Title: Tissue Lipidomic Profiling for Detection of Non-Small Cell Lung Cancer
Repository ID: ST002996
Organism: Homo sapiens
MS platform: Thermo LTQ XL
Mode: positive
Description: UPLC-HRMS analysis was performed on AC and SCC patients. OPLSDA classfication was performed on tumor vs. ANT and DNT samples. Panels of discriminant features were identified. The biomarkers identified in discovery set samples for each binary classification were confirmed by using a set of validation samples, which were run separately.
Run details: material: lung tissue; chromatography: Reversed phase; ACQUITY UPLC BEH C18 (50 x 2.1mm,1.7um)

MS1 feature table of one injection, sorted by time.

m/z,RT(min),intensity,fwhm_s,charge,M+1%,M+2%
546.437,1.78,1.1e6,9,1,38,-
831.557,1.78,9.1e5,31,-,-,-
114.092,1.80,3.4e6,94,-,-,-
678.470,1.80,3.2e6,9,1,40,48
636.445,1.80,2.5e6,9,3,93,-
602.463,1.80,1.3e6,8,1,52,-
945.651,1.80,1.2e6,8,2,93,-
854.553,1.80,1.1e6,24,-,-,-
582.383,1.80,8.1e5,12,1,34,-
967.665,1.80,7.3e5,9,2,101,-
468.346,1.82,7.6e6,8,1,26,4
621.770,1.82,3.2e6,9,3,99,-
923.638,1.82,1.4e6,9,2,115,-
788.609,1.82,1.3e6,8,1,56,-
674.456,1.82,1.1e6,7,1,54,-
562.423,1.82,9.2e5,7,-,-,-
496.340,1.82,7.3e5,11,-,-,-
358.277,1.84,9.2e5,8,-,-,-
592.419,1.86,3.9e6,8,3,107,-
607.095,1.86,3.6e6,9,3,102,-
409.331,1.86,3.6e6,8,1,24,-
879.612,1.86,2.8e6,8,2,91,-
429.405,1.86,2.3e6,15,1,26,-
901.626,1.86,2.0e6,9,2,96,-
744.583,1.86,1.5e6,7,1,43,-
431.313,1.86,1.4e6,11,1,33,-
606.377,1.86,9.2e5,8,1,38,-
463.378,1.86,8.8e5,9,1,34,-
857.601,1.88,3.5e6,8,2,91,-
426.467,1.88,1.9e6,9,1,33,-
503.371,1.88,1.6e6,7,1,30,-
371.101,1.90,5.5e6,7,1,29,17
577.744,1.90,4.3e6,7,3,97,-
223.063,1.90,2.6e6,7,-,-,-
445.120,1.90,2.0e6,6,1,33,21
422.303,1.90,1.9e6,26,-,-,-
656.226,1.90,1.8e6,6,1,55,38
700.557,1.90,1.7e6,7,1,36,-
355.070,1.90,1.2e6,8,1,28,-
594.158,1.90,7.5e5,6,-,-,-
